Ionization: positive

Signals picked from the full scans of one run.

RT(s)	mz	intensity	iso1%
648	336.260	2.2e1	-
649	354.274	4.8e1	-
649	577.271	3.7e1	-
649	368.143	2.1e1	-
649	112.960	1.6e1	-
649	276.212	1.5e1	-
649	617.256	1.4e1	-
650	335.137	1.4e1	-
650	130.966	3.5e1	11
651	158.000	1.7e1	-
651	477.286	5.7e1	-
651	577.277	4.5e1	-
651	243.879	1.4e1	-
652	128.953	4.1e1	-
652	154.987	2.3e1	-
652	113.014	2.1e1	-
652	335.252	3.9e1	-
652	348.141	2.6e1	-
652	258.891	1.5e1	-
652	201.008	1.5e1	-
653	112.516	2.3e1	-
653	275.195	2.1e1	-
658	184.985	2.9e1	-
658	259.202	1.8e1	-
658	527.244	2.8e1	-
659	115.965	2.6e1	-
659	142.991	1.4e1	-
660	558.161	4.2e1	58
660	241.884	3.1e1	-
660	559.176	3.2e1	-
661	469.236	3.6e1	-
662	487.242	6.2e1	-
663	139.988	5.1e1	-
663	140.997	1.4e1	-
663	169.973	1.4e1	-
663	279.222	1.4e1	-
664	112.519	1.7e1	-
664	331.142	1.5e1	-
664	165.985	1.5e1	-
664	142.988	1.5e1	-
664	102.091	1.4e1	-
665	115.967	2.4e1	-
665	184.982	3.1e1	-
666	480.295	2.9e1	-
667	201.007	1.5e1	-
667	117.957	1.4e1	-
668	241.883	2.3e1	-
668	140.993	2.1e1	-
668	333.134	1.9e1	-
668	469.235	1.8e1	-
668	335.156	1.7e1	-
669	633.198	6.3e1	45
669	632.190	5.3e1	-
669	354.267	1.7e1	-
670	581.262	2.0e1	-
670	601.267	1.6e1	-
670	506.247	1.4e1	-
670	619.251	2.3e1	-
670	595.279	1.3e1	-
671	581.288	3.0e1	-
671	636.201	2.7e1	-
671	240.096	2.2e1	-
672	523.289	5.4e1	-
672	506.259	2.0e1	-
672	596.298	2.3e1	-
672	165.990	1.4e1	-
673	169.978	1.5e1	-
673	497.312	3.3e1	-
674	523.295	6.7e1	-
674	115.964	2.9e1	-
674	637.204	2.9e1	-
674	154.996	3.3e1	-
674	338.279	1.7e1	-
674	259.208	1.6e1	-
674	102.089	1.4e1	-
674	287.624	1.4e1	-
675	112.518	2.2e1	-
675	139.987	4.4e1	-
675	143.958	3.2e1	-
676	561.271	3.3e1	-
676	354.274	2.6e1	-
677	143.963	3.1e1	-
677	470.240	3.3e1	-
677	117.958	2.2e1	-
678	601.264	1.5e1	-
678	184.987	3.1e1	-
678	581.277	2.1e1	-
678	546.358	1.8e1	-
679	506.254	2.8e1	-
679	527.236	5.1e1	-
679	240.096	2.2e1	-
679	467.115	1.7e1	-
680	507.268	5.8e1	-
680	460.279	3.5e1	-
680	288.631	1.6e1	-
680	155.001	2.8e1	-
680	140.992	1.8e1	-
680	302.971	1.3e1	-
681	259.203	3.4e1	-
681	634.195	2.1e1	-
